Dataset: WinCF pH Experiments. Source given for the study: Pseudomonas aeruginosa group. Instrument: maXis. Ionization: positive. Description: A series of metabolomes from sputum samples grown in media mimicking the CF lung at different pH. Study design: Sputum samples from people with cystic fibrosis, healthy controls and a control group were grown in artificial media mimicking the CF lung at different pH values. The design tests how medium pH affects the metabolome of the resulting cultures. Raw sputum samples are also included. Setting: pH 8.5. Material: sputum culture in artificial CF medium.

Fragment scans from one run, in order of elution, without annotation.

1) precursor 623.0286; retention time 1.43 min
# M/Z|abundance
539.9935|100
558.0255|95
623.0350|95
477.9796|75
411.9932|62
388.8372|56
413.1318|54
319.8899|49
342.2871|49
226.2093|47
288.0302|46
164.9344|46
358.8448|45
264.9019|43
427.0779|41
406.1354|40
276.9419|39
501.1349|39
603.2105|38
415.9731|38
115.0385|37
264.1324|36
206.0930|35
351.9569|35
135.0046|35
281.0291|35
417.1172|35
466.4076|35
583.9022|35
413.2450|34
602.0198|34
364.7887|33
388.3121|33
448.8543|33
455.9617|33
452.7795|33

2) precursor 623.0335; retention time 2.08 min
# M/Z|abundance
623.0427|100
485.0023|86
120.0796|74
96.9234|73
608.9265|72
540.0060|69
313.0367|68
488.4537|67
227.1252|65
398.2343|64
477.9970|62
566.0614|60
308.9842|54
351.9607|54
478.1187|54
455.9915|52
393.9615|49
558.0076|48
464.9578|44
121.9251|42
311.2561|38
540.0755|38
542.0129|38
549.9276|35
443.0529|32

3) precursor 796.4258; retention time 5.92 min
# M/Z|abundance
303.2299|100
304.2311|50
321.2422|22
417.1625|20
418.1543|20
298.2731|20
416.2121|17
433.0924|17
530.7563|16
394.2138|15
303.2835|15
245.2252|14
340.2415|14
412.0334|14
184.0757|14
446.1628|13
587.1873|13
639.2159|13
294.2063|13
662.6971|13
381.2231|12
442.8937|12
320.1884|12
402.1917|12
564.2369|12
423.1717|12
504.9109|12
164.9165|12
583.4889|12
295.1720|11
376.8692|11
420.1593|11
422.8283|11
412.8852|11
316.2841|11
385.1923|11

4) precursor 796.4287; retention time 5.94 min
# M/Z|abundance
303.2290|100
304.2349|33
337.1940|24
402.1949|17
484.0701|17
436.7738|16
151.1480|14
282.2380|14
437.1921|14
154.1888|14
517.1788|14
264.2462|13
288.1483|13
562.4772|13
592.0674|13
477.0933|13
158.9820|13
321.2324|13
288.2906|13
421.1623|13
308.2857|12
380.1993|12
395.2961|12
317.9338|12
142.9367|12
385.3680|11
417.1701|11
281.2423|11
303.2719|11
403.1722|11
419.2337|11
355.2051|11
287.1368|10
352.9944|10
418.1633|10
440.0870|10

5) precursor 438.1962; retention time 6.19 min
# M/Z|abundance
438.1952|100
374.1036|16
344.2929|15
387.3137|15
255.9806|13
303.1147|13
336.1910|13
277.1171|13
115.0747|13
173.1004|12
229.0795|12
378.2057|12
407.4142|12
355.1863|12
245.2221|11
407.1759|11
136.0831|11
173.0821|11
273.1275|11
339.2120|11
239.1434|11
304.1186|10
169.1194|10
278.2832|10
336.2311|10
353.1624|10
295.2131|10
210.1824|9
332.8751|9
403.1483|9
435.9350|9
436.2173|9
108.0852|9
254.1171|9
369.2753|9
258.9789|8

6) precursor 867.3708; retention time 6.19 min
# M/Z|abundance
453.1657|100
605.5409|45
454.1720|23
438.1894|17
453.2378|17
599.7684|17
602.9907|16
437.1900|16
138.0557|15
413.1075|15
452.9607|15
333.0746|14
597.4922|14
420.2001|13
556.4354|13
581.3015|13
129.0954|12
311.2735|12
337.2342|12
686.6489|12
279.1128|12
355.1451|12
446.9022|12
771.3169|12
95.0478|12
251.1219|12
339.2486|12
438.2457|12
455.1667|11
703.2026|11
738.1213|11
142.9339|11
571.3088|11
661.6537|11
589.0482|11
633.9448|11

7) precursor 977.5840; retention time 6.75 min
# M/Z|abundance
454.2918|100
522.3550|44
313.2741|36
339.2855|25
436.2804|20
496.3357|15
518.3133|13
393.2463|13
455.2940|13
184.0726|12
314.2837|11
456.2919|10
394.2381|10
340.2915|9
476.2796|9
454.3574|8
524.2936|8
497.3423|8
506.2874|8
437.2862|8
407.1981|8
437.1906|8
95.0813|8
518.8760|7
677.3700|7
546.2869|7
562.2535|7
357.1488|7
523.3616|7
585.2180|6
397.2578|6
120.0644|6
184.1053|6
409.1861|6
155.0058|6
260.0477|6

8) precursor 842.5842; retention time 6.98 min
# M/Z|abundance
544.3361|100
545.3414|39
104.1088|26
485.2626|24
184.0732|23
546.3433|11
546.2702|11
111.0756|10
448.3285|9
138.0241|9
486.2646|9
522.3688|9
524.2604|8
491.1246|8
547.2596|8
543.2405|8
602.6011|8
413.2818|8
370.8623|8
95.0829|7
541.1252|7
780.5930|7
87.0991|7
568.2681|7
329.2046|7
578.5258|7
450.2963|7
579.5362|7
704.6698|7
264.2594|7
322.2589|7
580.5228|7
408.1655|7
594.3389|7
605.5521|7
328.2243|6

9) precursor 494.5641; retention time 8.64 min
# M/Z|abundance
494.5646|100
179.1079|11
102.0443|11
133.0942|8
107.0851|7
122.1028|7
121.0638|7
155.1082|7
492.1547|7
243.8386|6
140.0675|6
283.3127|6
270.3027|6
285.2735|6
235.2032|6
407.3376|6
479.3315|6
280.1563|6
184.0702|6
339.1750|6
364.3024|6
137.0051|6
229.0372|6
456.4324|6
114.8721|6
202.1253|6
286.2143|6
437.3759|6
188.1488|6
234.1062|6
139.1471|5
241.2165|5
110.0824|5
301.1718|5
123.1242|5
220.1245|5

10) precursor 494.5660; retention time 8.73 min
# M/Z|abundance
494.5648|100
109.0650|13
234.1105|8
249.1257|8
97.0957|6
147.1136|6
262.1795|6
266.1296|6
230.1430|6
140.0650|6
252.1153|6
187.1117|6
180.0713|5
251.0559|5
457.2914|5
446.3521|5
138.0988|5
446.4361|5
118.0796|5
219.1673|5
374.3384|5
276.1374|5
151.1457|5
193.1168|5
142.0840|5
474.4356|5
137.0635|5
242.2802|5
477.8233|4
329.2115|4
283.1727|4
375.2004|4
451.2708|4
124.9353|4
217.0799|4
269.1507|4

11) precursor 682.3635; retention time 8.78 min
# M/Z|abundance
582.2442|100
581.2415|88
637.3056|71
638.3052|45
525.1786|32
583.2445|25
639.3140|24
526.1969|24
249.2233|23
393.0838|21
97.0195|19
336.1807|19
337.0184|18
259.2482|18
335.2253|16
331.1227|16
351.1785|16
375.2818|16
527.1990|15
81.0683|15
221.1379|15
506.3513|15
395.1625|15
286.8007|14
321.2643|14
305.1704|14
305.2919|14
355.2582|14
640.3058|14
145.1433|14
288.3142|14
337.1911|14
607.4127|14
318.2113|14
401.3112|13
569.4015|13

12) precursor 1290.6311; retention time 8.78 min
# M/Z|abundance
637.3065|100
638.3097|46
654.3273|32
655.3328|12
147.1693|11
639.3019|11
815.6285|11
557.3231|11
641.3249|10
430.3219|10
380.3667|10
614.3943|10
854.6848|10
756.5609|10
648.6603|9
640.3245|9
782.5885|9
1058.0022|9
639.3892|9
638.1121|9
831.7228|8
652.4565|8
652.5186|8
889.6058|8
659.3181|8
686.5566|8
762.5818|8
866.5160|8
636.9226|8
591.0242|8
622.0157|8
637.5311|8
804.6746|8
648.1035|7
654.4243|7
695.3558|7

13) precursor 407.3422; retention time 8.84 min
# M/Z|abundance
407.3401|100
184.0717|14
148.1109|12
79.0547|7
205.2006|6
182.0815|6
403.8350|6
177.1197|6
183.0859|6
85.0995|5
273.1964|5
264.2624|5
264.2906|5
127.0012|5
271.2024|5
207.1444|5
212.0945|5
293.2660|5
125.0796|5
222.1140|5
351.2858|5
95.0827|5
108.0397|5
197.0815|5
263.1930|5
265.2798|5
260.2119|5
261.1491|5
120.0860|4
243.1750|4
251.1565|4
346.0928|4
131.0838|4
179.1440|4
141.1310|4
173.0898|4

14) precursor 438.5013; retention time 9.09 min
# M/Z|abundance
438.5002|100
101.0712|13
174.1533|12
211.1547|12
149.0923|11
109.1086|11
149.0244|10
203.1073|10
105.0706|10
167.0550|10
173.1003|10
325.3040|9
277.1799|9
296.3241|9
394.3480|9
395.3236|9
214.2597|9
237.1088|9
257.2065|9
379.3469|9
384.3344|9
405.3344|9
150.0210|9
401.3501|9
177.1654|8
382.3611|8
140.0679|8
230.1367|8
243.2773|8
161.0920|8
143.0693|8
152.1541|8
158.9895|8
165.1540|8
179.1413|8
227.2149|8

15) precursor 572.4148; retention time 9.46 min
# M/Z|abundance
251.0904|100
269.1057|49
205.0822|42
252.0944|41
531.3363|34
225.0760|20
233.0801|20
177.0642|20
261.2712|20
77.0439|20
411.3778|20
236.1648|18
187.0691|17
165.1183|17
273.1932|16
207.0602|16
101.0548|16
177.1152|16
281.1323|16
151.0771|15
482.3701|15
399.1747|14
488.1986|14
569.5911|14
117.0363|14
217.0713|13
219.0348|13
397.3024|13
346.1890|13
414.3447|13
451.3858|13
556.3697|13
215.0696|13
239.0543|13
159.0768|12
352.2813|12

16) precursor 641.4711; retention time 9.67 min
# M/Z|abundance
280.1522|100
320.1477|81
234.1479|67
262.1406|53
281.1545|44
256.1306|40
321.1517|40
223.0983|39
339.2896|39
376.2114|39
296.1490|37
278.1383|32
283.1172|32
299.1626|31
298.1580|26
330.2082|26
292.1504|25
205.1148|24
232.1329|23
246.1481|23
585.4053|20
229.1663|20
101.0733|19
302.1343|19
207.1383|19
172.9771|18
410.2906|18
467.2913|18
528.3316|18
111.1180|17
195.1714|17
211.1717|17
225.0711|16
192.0404|16
235.1263|16
87.0803|16

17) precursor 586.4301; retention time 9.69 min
# M/Z|abundance
253.0708|100
181.0489|58
163.0749|35
235.0599|25
254.0715|25
207.0634|24
191.0703|22
210.0844|22
134.8934|20
236.0604|19
123.1174|17
221.2227|16
131.0926|16
154.9521|16
89.0915|15
164.0686|15
289.2554|15
584.3907|15
118.0879|15
124.0898|15
152.1146|15
225.0813|15
248.1689|15
255.0934|15
298.2668|15
401.3408|15
120.0836|14
169.0518|14
133.0616|14
173.0607|14
326.0909|14
140.0673|14
294.2057|14
281.1350|13
318.1812|13
107.0562|13

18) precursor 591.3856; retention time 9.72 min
# M/Z|abundance
591.3806|100
125.0740|23
184.0712|21
101.8676|19
479.2618|19
101.0727|18
251.0901|15
149.0971|15
254.0756|15
263.2282|15
233.1439|15
265.1669|15
121.0660|14
392.4355|14
136.0621|14
185.1587|14
374.2724|13
181.0486|13
436.2874|13
237.0605|13
310.3410|13
106.0693|13
163.0759|13
282.2931|13
163.1495|13
479.4577|13
138.0992|12
164.0801|12
196.8359|12
321.2063|12
95.0846|12
277.2128|12
140.0654|11
423.3431|11
547.3582|11
124.0822|11

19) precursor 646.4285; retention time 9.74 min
# M/Z|abundance
644.4103|100
646.4271|97
223.0949|51
280.1497|35
283.1179|35
263.1472|32
262.2489|32
159.0783|32
643.2895|31
264.2693|30
282.1671|29
241.1069|27
244.1383|25
281.1536|25
207.1329|24
234.1441|23
205.0836|21
586.4126|20
534.2963|20
154.0823|18
205.0578|18
526.3842|17
231.2473|16
585.3917|16
230.1453|16
278.1359|16
184.0672|16
225.0985|16
109.0751|16
580.8018|16
272.1455|15
189.1205|15
535.2930|15
192.0706|15
242.1124|15
311.1045|15

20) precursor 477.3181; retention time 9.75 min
# M/Z|abundance
477.3171|100
153.0527|41
365.1952|34
125.0581|16
154.0568|14
417.2933|11
305.1716|10
172.0685|9
171.0643|9
155.0739|8
135.0411|8
286.3048|6
157.0866|6
46.0167|6
474.3555|6
190.1251|6
153.0796|5
154.0823|5
171.0883|5
219.1344|5
366.1972|5
175.0381|5
303.6812|5
132.1051|5
429.3326|5
348.9864|5
163.1116|4
163.1417|4
193.0555|4
83.0837|4
195.0603|4
209.1544|4
123.0689|4
218.1497|4
241.1205|4
277.2092|4

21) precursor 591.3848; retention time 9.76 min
# M/Z|abundance
591.3850|100
479.2639|31
480.2643|13
184.0702|10
517.3133|8
132.1013|8
367.1356|7
107.9672|7
81.0662|6
235.1816|6
290.2063|6
306.1352|6
228.1083|6
323.2434|6
203.1749|6
589.4167|6
165.0847|6
245.0722|6
517.3676|6
111.0794|5
125.0772|5
291.2307|5
442.4537|5
159.8903|5
140.0649|5
177.1114|5
557.5413|5
254.0752|5
258.2910|5
569.6885|5
587.7112|5
406.1825|5
139.0860|5
146.0734|5
189.1205|5
334.1631|5

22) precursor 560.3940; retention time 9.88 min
# M/Z|abundance
560.3934|100
336.1373|34
236.1308|31
501.3832|24
239.0953|23
391.2800|22
179.0688|21
500.3727|21
258.1046|19
388.2368|19
163.1069|19
558.4684|18
172.1371|16
237.1296|15
328.2643|13
120.0668|13
151.0810|13
449.3061|12
448.2680|12
449.2664|12
165.0957|12
190.1243|12
107.0855|12
252.1221|12
95.0869|11
130.0937|11
162.0550|11
173.0903|11
207.1221|11
218.1225|11
513.3537|11
502.3836|10
516.4119|10
238.1345|10
274.1081|10
186.0965|10

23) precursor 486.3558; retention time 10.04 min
# M/Z|abundance
486.3539|100
374.2296|43
483.5327|11
375.2339|9
167.0735|9
177.1077|8
95.0829|8
181.0878|7
465.5207|7
150.0968|7
195.1206|7
484.4705|7
111.1176|6
120.1560|6
109.0631|5
255.2876|5
84.0503|5
139.0725|5
225.1168|5
168.0718|5
186.0773|5
132.1062|5
201.1267|5
481.8736|5
176.1030|5
185.1376|5
227.0866|5
359.2183|5
144.1010|5
168.1104|5
448.2909|5
195.0806|5
295.2956|5
130.1027|5
135.0857|5
118.0840|4

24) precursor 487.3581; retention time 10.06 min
# M/Z|abundance
374.2292|100
487.3601|53
484.5266|47
375.2342|27
95.0857|25
321.2099|22
109.0670|21
181.0489|21
377.1910|20
189.0333|20
125.0929|19
139.0815|19
286.3052|19
379.3622|19
149.0596|19
241.2166|18
105.0990|17
263.1057|17
153.0725|17
195.0710|17
200.1322|17
206.1498|17
440.3744|17
124.0846|16
233.0802|16
262.1041|16
445.3189|16
222.1109|16
263.2541|16
267.0770|16
340.3308|16
426.3629|15
152.0658|15
376.2325|15
109.0940|15
400.3668|15

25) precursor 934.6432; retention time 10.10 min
# M/Z|abundance
471.2421|100
527.3011|90
693.3635|88
749.4257|86
637.3039|70
581.2382|51
732.4235|48
522.5999|47
415.1776|38
619.2883|37
695.3689|37
731.4190|34
639.4299|33
184.0701|32
694.3771|31
582.2509|31
639.3023|31
494.5668|30
583.3648|30
472.2433|29
750.4304|28
675.3639|26
563.2365|25
838.6987|25
323.1884|24
676.3556|24
638.3098|22
305.9724|21
415.2332|21
751.4311|20
690.7786|19
433.3675|18
648.4189|18
584.3818|18
578.6233|17
617.5436|17

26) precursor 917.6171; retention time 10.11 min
# M/Z|abundance
471.2368|100
527.3035|85
581.2422|75
415.1781|65
693.3557|47
637.3018|44
522.5999|34
528.3106|34
638.3022|33
582.2463|27
472.2462|26
731.4158|26
675.3555|25
279.2337|25
619.3018|25
563.2274|24
676.3563|22
694.3675|22
523.6010|21
639.4356|20
659.3778|17
577.5212|15
732.4310|14
529.3141|13
517.1179|12
749.4278|12
917.6089|12
416.1805|12
645.3904|12
261.1761|12
584.2554|12
182.0943|11
417.1826|11
177.1205|11
313.2843|11
429.3340|11

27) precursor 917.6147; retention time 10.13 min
# M/Z|abundance
527.3022|100
471.2390|78
581.2358|77
637.3025|73
415.1749|62
472.2414|45
582.2375|42
619.2944|38
638.3064|36
731.4111|32
675.3488|31
693.3621|29
563.2271|28
583.3613|28
528.3054|24
749.4256|20
639.4250|19
416.1825|19
694.3693|17
676.3448|17
260.1678|14
529.3021|14
523.6013|13
577.5154|13
473.2450|13
844.5620|13
564.2314|12
639.3022|12
695.3697|12
482.5287|11
417.1856|11
640.4316|11
751.4263|11
843.5278|11
145.0884|11
788.4669|11

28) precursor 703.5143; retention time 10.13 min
# M/Z|abundance
184.0717|100
703.5143|61
591.3817|14
253.0695|13
254.0742|13
701.5165|9
605.5490|9
479.2603|8
254.1241|8
591.4355|7
160.7973|7
217.1097|7
266.9999|7
351.7154|6
263.0905|6
279.0997|6
371.1455|6
701.5765|6
91.1280|6
603.5244|6
104.1052|6
209.0889|6
313.0937|6
177.1652|6
361.0368|6
495.3368|6
211.0831|6
297.0889|6
299.1513|6
210.0846|6
221.2356|6
416.0349|6
149.1292|5
237.0766|5
259.1780|5
277.2039|5

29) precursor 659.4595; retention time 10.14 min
# M/Z|abundance
659.4572|100
519.4353|25
578.4633|25
466.3315|19
353.2048|18
504.3452|17
657.5131|17
369.3407|16
249.1262|15
599.4419|15
81.0648|15
83.0818|14
273.7002|14
577.4483|14
337.1584|14
122.0659|13
469.2852|13
184.1032|13
547.3484|13
156.0982|13
238.1000|13
491.3146|13
279.0903|13
315.1865|13
566.2614|13
291.2324|12
463.2734|12
331.1953|12
619.4061|12
150.1115|12
290.1332|12
657.4823|12
223.1423|12
309.1317|12
189.0859|11
221.2238|11

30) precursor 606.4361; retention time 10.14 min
# M/Z|abundance
322.1655|100
434.2889|40
606.4413|39
276.1550|36
323.1622|33
304.1481|27
216.1383|20
277.1572|18
249.1733|17
323.1853|16
214.1236|15
603.4250|14
269.2622|14
149.0928|13
546.4296|13
168.1080|12
126.1338|12
155.0147|12
564.6069|12
207.1249|12
324.1805|12
137.1336|11
467.4181|11
292.0698|11
573.5552|10
201.1240|10
313.2661|10
431.3702|10
333.3295|10
390.2348|10
431.2670|10
417.2846|10
494.3065|10
218.1243|9
261.1724|9
377.1984|9

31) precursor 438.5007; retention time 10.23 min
# M/Z|abundance
438.5010|100
97.0994|11
86.0958|10
107.0871|9
288.2727|6
84.0446|6
393.4008|5
83.0833|5
114.0936|5
135.1153|5
95.0807|5
207.1814|5
163.1494|4
141.1497|4
108.0851|4
123.1131|4
175.1567|4
322.1938|4
150.0647|4
242.2766|4
326.3102|4
189.1644|4
340.3673|4
243.2894|4
390.3943|4
422.4192|4
143.0834|4
149.0679|4
320.1134|4
335.2108|4
361.3376|4
396.4228|4
436.3537|4
303.2624|3
333.3391|3
436.3994|3

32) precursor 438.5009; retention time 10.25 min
# M/Z|abundance
438.5006|100
124.0941|4
168.1713|4
305.3110|4
109.0999|4
175.1457|4
187.1489|4
324.1370|4
417.3672|3
186.2163|3
242.2797|3
105.0682|3
375.3490|3
228.2310|3
258.2779|3
214.2241|3
137.0932|3
163.1490|3
333.1097|3
420.3802|3
390.2716|3
101.0684|3
435.3733|3
95.0843|3
118.0791|3
205.0632|3
207.0607|3
233.1281|3
236.1059|3
278.2523|3
294.2223|3
233.8358|3
123.1128|3
181.1203|3
86.0905|3
304.2907|3

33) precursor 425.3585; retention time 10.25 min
# M/Z|abundance
425.3570|100
95.0853|14
193.1574|13
109.0978|11
96.0618|11
107.0848|11
241.2684|11
386.1825|10
378.9469|10
55.9568|10
220.2183|10
380.3568|10
218.1259|9
324.3314|9
258.2747|9
106.0628|8
86.0979|8
324.1943|8
311.1917|8
408.3803|8
198.2155|8
253.2771|8
325.3371|8
344.1934|8
381.2101|8
408.4539|8
107.9051|7
111.0792|7
264.2671|7
137.1374|7
142.1075|7
310.2562|7
423.3747|7
214.1775|7
411.3946|7
121.0963|6

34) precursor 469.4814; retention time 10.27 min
# M/Z|abundance
469.4818|100
109.1204|8
145.0911|5
95.1021|5
217.1474|4
431.4872|4
108.1114|4
383.3922|4
124.1097|4
277.1570|4
287.1750|4
161.1322|4
191.1799|4
382.3885|4
340.3988|4
380.3890|4
169.1512|3
260.1848|3
451.5017|3
136.1107|3
467.1466|3
254.2992|3
407.5011|3
422.4362|3
299.3695|3
143.1317|3
289.2270|3
373.8836|3
406.1297|3
135.0528|3
370.3057|3
424.5226|3
193.2444|3
432.4691|3
453.4301|3

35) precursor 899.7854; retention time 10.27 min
# M/Z|abundance
899.7840|100
603.6683|17
219.2189|17
791.7397|16
897.9204|13
495.6707|12
895.8976|12
896.8761|12
634.6045|12
591.5065|11
406.4583|11
845.9280|11
157.1172|11
393.3669|11
422.3340|11
768.6877|11
125.1251|10
309.0644|10
494.6625|10
725.6747|10
836.6500|10
177.1478|10
523.7414|10
625.5323|10
313.3325|9
509.6869|9
284.0571|9
522.7076|9
599.6324|9
522.6241|9
660.7505|9
896.8181|9
440.4643|8
739.6117|8
773.4961|8
203.1883|8

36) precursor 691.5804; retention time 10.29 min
# M/Z|abundance
691.5796|100
688.6159|36
269.1547|35
251.1405|26
252.1437|26
631.5484|23
233.1277|22
689.8057|20
550.6091|15
270.1596|14
689.6168|14
325.2329|12
231.1805|11
205.1277|11
549.5992|11
118.1037|10
289.1937|10
688.7792|10
434.9997|10
510.6715|9
189.1313|9
628.5815|9
579.4274|9
576.4698|9
165.2058|9
283.3109|9
234.1614|9
253.1526|9
205.1061|9
326.2332|9
207.1440|8
519.4732|8
676.8024|8
152.1535|8
494.6740|8
72.0968|8

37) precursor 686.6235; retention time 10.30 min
# M/Z|abundance
269.1548|100
251.1409|97
308.2142|44
326.2353|30
325.2298|28
252.1452|27
233.1295|24
205.1268|23
576.4603|13
280.2111|12
148.8124|11
244.2243|10
325.1648|10
383.4201|10
207.1383|10
460.4001|10
153.0872|9
216.7613|9
425.4865|9
671.7124|9
115.0983|9
205.1573|9
549.6059|9
122.1214|9
219.2004|9
236.1705|9
332.2147|9
109.0874|9
422.4410|9
325.2759|8
247.1973|8
184.1055|8
229.1326|8
310.1984|8
386.2593|8
672.0576|8

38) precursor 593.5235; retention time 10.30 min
# M/Z|abundance
593.5230|100
591.5019|57
213.1205|26
533.4984|18
211.1048|16
481.3780|13
167.1035|13
195.1045|13
531.4736|12
269.1927|12
294.2019|12
591.6878|12
480.3685|11
295.2634|11
213.8122|10
435.0204|10
176.1493|10
177.1852|10
309.1890|10
184.1135|10
206.1323|10
185.1157|10
350.3004|9
311.3795|9
101.0915|9
308.2477|9
421.3428|9
194.1273|8
164.1369|8
489.2834|8
121.1194|8
287.2092|8
419.3181|8
230.1629|8
255.2829|8
133.1147|8

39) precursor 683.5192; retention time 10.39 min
# M/Z|abundance
269.1026|100
251.0920|87
325.1637|47
308.1501|44
253.0686|28
262.1428|27
233.0819|25
280.1539|18
223.0919|14
252.0937|13
264.2683|11
265.2763|11
290.1405|11
311.1111|10
205.0849|10
306.1344|10
177.0946|10
309.1512|10
364.2106|9
181.0514|9
270.1084|9
437.2917|8
187.0760|8
326.1617|8
574.3264|8
97.0430|7
382.2248|7
381.2299|7
121.1014|7
383.2185|6
663.6600|6
254.0683|6
261.1112|6
348.1451|6
135.0788|6
386.1887|6

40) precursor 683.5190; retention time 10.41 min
# M/Z|abundance
269.1028|100
251.0916|77
308.1490|56
253.0707|27
290.1381|23
233.0821|18
325.1645|17
205.0859|14
264.2679|13
280.1526|11
262.1429|11
223.0958|10
270.1068|10
244.1332|9
187.0715|9
309.1605|8
225.0758|8
101.0686|7
252.0920|7
364.2093|7
181.0492|7
265.2684|7
326.1676|7
209.0812|6
307.1568|6
437.2910|6
161.0957|6
216.1383|5
382.2299|5
288.1185|5
306.1326|5
348.1455|5
191.0692|5
344.1734|5
234.1409|4
279.1568|4
